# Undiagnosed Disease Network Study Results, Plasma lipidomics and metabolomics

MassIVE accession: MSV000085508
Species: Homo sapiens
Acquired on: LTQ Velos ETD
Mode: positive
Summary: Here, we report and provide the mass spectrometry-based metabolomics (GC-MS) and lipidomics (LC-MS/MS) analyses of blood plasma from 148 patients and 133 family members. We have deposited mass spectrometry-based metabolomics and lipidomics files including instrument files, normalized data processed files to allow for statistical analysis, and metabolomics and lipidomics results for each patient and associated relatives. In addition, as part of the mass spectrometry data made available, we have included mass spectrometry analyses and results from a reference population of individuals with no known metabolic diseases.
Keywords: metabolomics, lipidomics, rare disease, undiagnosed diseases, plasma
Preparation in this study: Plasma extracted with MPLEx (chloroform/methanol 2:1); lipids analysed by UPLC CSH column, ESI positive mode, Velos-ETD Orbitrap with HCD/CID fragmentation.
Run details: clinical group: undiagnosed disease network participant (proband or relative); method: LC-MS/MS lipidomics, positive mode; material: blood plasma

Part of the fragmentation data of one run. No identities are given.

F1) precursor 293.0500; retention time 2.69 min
97.0047  0.156 | 119.0703  0.059 | 128.9536  1.000 | 167.0468  0.061 | 197.0575  0.241 | 215.0681  0.269 | 243.0184  0.077

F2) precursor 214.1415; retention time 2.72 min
121.8555  0.145 | 135.1590  0.194 | 137.8514  0.102 | 158.0313  0.325 | 171.0311  0.661 | 178.1426  0.267 | 182.2198  0.504 | 186.1973  0.348 | 195.8467  0.679 | 196.9618  1.000

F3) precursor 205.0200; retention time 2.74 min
104.0746  0.044 | 116.1476  0.080 | 147.0486  0.061 | 148.9826  0.130 | 159.9938  0.042 | 163.0918  0.050 | 172.0848  0.089 | 173.1301  0.173 | 187.1125  0.082 | 188.0553  1.000

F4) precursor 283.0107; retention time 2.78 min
89.0162  0.300 | 133.0592  0.549 | 177.0959  0.433 | 195.0370  0.183 | 209.0917  0.261 | 241.1375  0.094 | 247.2662  0.121 | 251.0764  0.225 | 265.1455  1.000 | 266.0762  0.213

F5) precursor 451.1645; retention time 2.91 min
387.1778  0.306 | 395.0715  1.000 | 433.1141  0.279

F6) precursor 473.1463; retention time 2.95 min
399.1497  0.086 | 409.1543  1.000 | 410.1667  0.184 | 413.7995  0.082 | 417.1626  0.380 | 417.9796  0.073 | 431.8591  0.081 | 437.1087  0.076 | 455.2259  0.353 | 456.3107  0.130

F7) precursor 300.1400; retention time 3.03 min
254.0920  0.054 | 259.1640  0.057 | 282.1899  0.130 | 283.0995  1.000

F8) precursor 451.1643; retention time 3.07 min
331.1213  0.055 | 387.1979  0.661 | 395.1021  1.000 | 433.1366  0.598

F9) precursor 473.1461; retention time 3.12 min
373.1688  0.081 | 409.0824  1.000 | 410.1337  0.253 | 413.2666  0.058 | 417.0710  0.069 | 426.2459  0.046 | 441.1803  0.042 | 455.1727  0.148

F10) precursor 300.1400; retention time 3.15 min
167.9156  0.046 | 214.9891  0.042 | 282.2618  0.146 | 283.1617  1.000

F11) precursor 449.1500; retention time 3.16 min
260.9918  0.065 | 328.8342  0.220 | 337.0238  0.291 | 393.0865  1.000

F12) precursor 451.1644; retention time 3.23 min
331.1089  0.046 | 387.1424  0.566 | 395.0374  1.000 | 433.0765  0.546

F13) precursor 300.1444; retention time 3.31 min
156.0787  0.043 | 199.8701  0.042 | 241.0731  0.087 | 265.2075  0.043 | 272.0830  0.046 | 282.1175  0.300 | 283.0214  1.000

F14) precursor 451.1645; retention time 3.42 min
331.0676  0.042 | 387.0938  0.531 | 395.0235  1.000 | 433.0759  0.497

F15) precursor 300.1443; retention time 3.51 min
182.1996  0.094 | 185.9098  0.088 | 238.2128  0.110 | 240.0311  0.076 | 242.1961  0.073 | 254.2445  0.127 | 255.1746  0.093 | 268.0545  0.123 | 282.1488  0.589 | 283.0404  1.000

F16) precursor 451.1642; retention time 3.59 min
331.1624  0.042 | 387.1609  0.580 | 395.0836  1.000 | 433.1034  0.536

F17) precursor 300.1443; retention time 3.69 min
169.0141  0.088 | 225.2623  0.106 | 226.2404  0.093 | 227.7631  0.064 | 240.2333  0.142 | 247.8687  0.099 | 258.1555  0.145 | 272.2374  0.100 | 282.1436  0.636 | 283.0747  1.000

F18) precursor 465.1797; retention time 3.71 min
331.0482  0.045 | 387.0978  0.643 | 409.0211  0.541 | 433.0343  1.000 | 447.2229  0.053

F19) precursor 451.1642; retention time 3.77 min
331.1167  0.043 | 387.1381  0.530 | 395.0813  1.000 | 433.1176  0.477

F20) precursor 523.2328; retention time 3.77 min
362.8420  0.434 | 380.8518  0.154 | 387.2011  0.107 | 433.1570  0.075 | 438.2721  0.074 | 442.8089  0.895 | 457.8783  0.073 | 460.8188  1.000 | 465.1816  0.116 | 478.8274  0.080

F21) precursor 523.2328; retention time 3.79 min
403.2470  0.080 | 424.9806  0.210 | 437.4683  0.047 | 438.3421  0.070 | 463.2569  0.154 | 465.1309  1.000 | 504.6693  0.136 | 505.3299  0.315 | 506.2018  0.047 | 511.5515  0.050

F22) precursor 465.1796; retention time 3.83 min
331.0490  0.044 | 387.1019  0.656 | 409.0144  0.447 | 433.0633  1.000

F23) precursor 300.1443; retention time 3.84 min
240.2529  0.047 | 254.1657  0.069 | 282.1559  0.172 | 283.1155  1.000

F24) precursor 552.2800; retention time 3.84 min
391.7951  0.762 | 433.1520  0.064 | 465.1801  0.100 | 471.7611  1.000 | 489.7713  0.241

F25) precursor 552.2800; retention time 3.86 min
327.1425  0.125 | 453.9468  0.135 | 465.0621  1.000 | 492.1471  0.070 | 493.3302  0.069 | 496.3912  0.060 | 533.4216  0.135 | 534.3080  0.230 | 541.0370  0.047 | 544.1520  0.052

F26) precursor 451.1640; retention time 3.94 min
331.1455  0.040 | 387.1758  0.531 | 395.1032  1.000 | 433.1707  0.481

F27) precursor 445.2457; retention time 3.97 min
253.1161  0.084 | 271.1490  0.250 | 284.9989  0.084 | 391.2708  0.081 | 399.3536  0.170 | 403.0664  0.091 | 409.2372  0.429 | 427.1629  1.000 | 428.0204  0.080 | 429.0218  0.481

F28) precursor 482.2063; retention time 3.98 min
98.8685  0.209 | 164.9319  0.249 | 213.9391  0.230 | 300.0935  0.191 | 305.0124  0.203 | 319.1830  0.201 | 339.2518  0.991 | 384.8253  0.229 | 402.8357  1.000 | 438.1592  0.251

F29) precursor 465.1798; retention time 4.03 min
331.1205  0.047 | 387.1602  0.664 | 409.0766  0.475 | 433.1197  1.000

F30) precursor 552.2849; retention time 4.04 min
327.1699  0.054 | 465.0712  1.000 | 494.1904  0.057 | 533.2473  0.047 | 534.3091  0.110

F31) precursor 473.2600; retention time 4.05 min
371.1268  0.071 | 409.1391  1.000 | 410.1414  0.128 | 413.5052  0.145 | 414.9334  0.115 | 417.1171  0.176 | 437.2175  0.146 | 454.3747  0.095 | 455.2763  0.454 | 456.2480  0.087

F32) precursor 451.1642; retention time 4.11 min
331.0324  0.044 | 387.0955  0.535 | 395.0052  1.000 | 433.0567  0.494

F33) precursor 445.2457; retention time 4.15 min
271.2042  0.353 | 341.0231  0.213 | 347.1169  0.171 | 387.1635  0.222 | 391.1884  0.165 | 409.4909  0.355 | 427.2069  1.000 | 428.1604  0.263 | 429.1302  0.727 | 436.7201  0.335

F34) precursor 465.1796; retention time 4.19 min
387.0846  0.639 | 409.0250  0.468 | 433.0576  1.000

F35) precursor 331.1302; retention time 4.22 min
83.0059  0.089 | 174.9389  0.648 | 180.9637  0.070 | 226.9889  0.087 | 230.9909  0.426 | 274.9940  1.000 | 313.1454  0.053

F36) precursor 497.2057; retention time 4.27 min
196.9549  0.125 | 401.1221  0.456 | 419.1369  1.000 | 441.0485  0.069 | 447.0901  0.259 | 465.0986  0.588 | 466.0780  0.050 | 479.0863  0.266

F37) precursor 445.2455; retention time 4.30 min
152.1646  0.072 | 205.9399  0.075 | 271.2246  0.192 | 297.2600  0.125 | 382.1935  0.105 | 385.3519  0.102 | 387.2765  0.103 | 399.4106  0.166 | 427.3282  0.529 | 429.0680  1.000

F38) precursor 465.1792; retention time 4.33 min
331.0883  0.042 | 387.0962  0.652 | 409.0270  0.451 | 433.0622  1.000

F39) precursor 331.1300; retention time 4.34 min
83.1150  0.088 | 174.9435  0.653 | 180.9750  0.068 | 226.9934  0.083 | 231.0244  0.441 | 275.0358  1.000

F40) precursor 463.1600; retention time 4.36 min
275.0081  0.103 | 351.0395  0.165 | 407.1021  1.000 | 463.1646  0.316

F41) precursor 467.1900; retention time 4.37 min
331.1304  0.179 | 332.1341  0.274 | 333.1363  0.829 | 371.1893  0.140 | 378.0933  0.108 | 379.0976  0.348 | 389.1993  0.580 | 411.1252  0.140 | 435.1599  1.000 | 467.1851  0.804

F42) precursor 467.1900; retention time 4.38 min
332.1520  0.047 | 387.2104  0.135 | 388.2146  0.620 | 389.2017  0.630 | 409.1469  0.079 | 410.1151  0.229 | 411.0970  0.258 | 433.1689  0.121 | 434.1499  0.975 | 435.1264  1.000

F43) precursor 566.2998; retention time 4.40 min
465.1956  1.000 | 493.1413  0.077 | 498.1826  0.051 | 548.4113  0.231 | 549.2900  0.092

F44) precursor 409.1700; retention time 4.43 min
331.0980  0.619 | 377.0433  1.000

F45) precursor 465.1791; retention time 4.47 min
331.1497  0.045 | 387.1554  0.670 | 409.0909  0.249 | 433.1240  1.000

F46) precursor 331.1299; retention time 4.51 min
83.0047  0.091 | 101.0104  0.043 | 174.9514  0.643 | 181.0290  0.056 | 227.0067  0.093 | 231.0252  0.407 | 275.0624  1.000

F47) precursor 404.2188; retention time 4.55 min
147.0562  0.436 | 184.9595  0.426 | 187.0217  0.431 | 263.8905  0.434 | 293.0741  0.414 | 349.0607  1.000 | 371.1074  0.403

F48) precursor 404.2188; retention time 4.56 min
122.9403  0.176 | 139.0061  0.139 | 142.9406  0.150 | 316.1329  0.200 | 333.2233  0.180 | 345.9601  0.178 | 360.0236  0.194 | 385.1032  0.173 | 386.3444  0.411 | 387.1325  1.000

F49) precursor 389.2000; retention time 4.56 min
332.1339  0.301 | 333.1359  1.000 | 389.1986  0.312

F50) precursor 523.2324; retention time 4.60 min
463.1519  0.072 | 465.0581  1.000 | 505.0676  0.104

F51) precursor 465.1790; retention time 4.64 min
331.1488  0.044 | 387.1772  0.702 | 409.0970  0.320 | 433.1318  1.000 | 447.2762  0.053

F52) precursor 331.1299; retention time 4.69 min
83.0437  0.109 | 101.0937  0.041 | 174.9386  0.597 | 181.0310  0.053 | 226.9832  0.103 | 230.9764  0.340 | 274.9843  1.000

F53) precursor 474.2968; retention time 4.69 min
387.0844  1.000 | 402.2714  0.044 | 439.1937  0.149 | 456.4118  0.102 | 457.3180  0.064

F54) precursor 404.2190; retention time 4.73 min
291.2580  0.245 | 306.7828  0.250 | 319.1648  0.371 | 343.9715  0.426 | 346.1326  0.236 | 348.1774  0.228 | 369.0664  0.246 | 385.2910  0.358 | 386.2344  0.936 | 387.0829  1.000

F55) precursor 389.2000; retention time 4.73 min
332.1338  0.314 | 333.1358  1.000 | 389.1987  0.322

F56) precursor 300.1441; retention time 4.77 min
155.1910  0.080 | 225.8669  0.058 | 237.0817  0.062 | 238.2527  0.081 | 240.1648  0.171 | 254.2015  0.129 | 264.1201  0.158 | 265.1339  0.061 | 282.2774  0.438 | 283.0925  1.000

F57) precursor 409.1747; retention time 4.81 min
331.1765  0.611 | 347.2422  0.118 | 349.1606  0.146 | 350.3448  0.073 | 353.0511  0.072 | 373.3000  0.142 | 377.0525  0.924 | 390.2091  0.136 | 391.2542  1.000 | 392.2463  0.077

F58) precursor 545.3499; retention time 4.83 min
423.3145  0.252 | 458.1415  0.157 | 481.8660  0.140 | 485.0752  0.388 | 487.1228  0.194 | 489.1235  0.234 | 503.1725  0.218 | 509.4769  0.167 | 527.1755  1.000 | 528.2459  0.232

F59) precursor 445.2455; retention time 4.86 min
333.1795  0.157 | 385.2660  0.102 | 389.2716  0.090 | 399.3497  0.154 | 409.3089  0.348 | 417.3256  0.121 | 427.1918  1.000 | 428.4123  0.179 | 429.1562  0.616 | 436.9058  0.111

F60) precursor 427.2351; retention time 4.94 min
111.0433  0.055 | 129.0545  0.042 | 226.8871  0.096 | 306.8505  0.151 | 328.8340  1.000
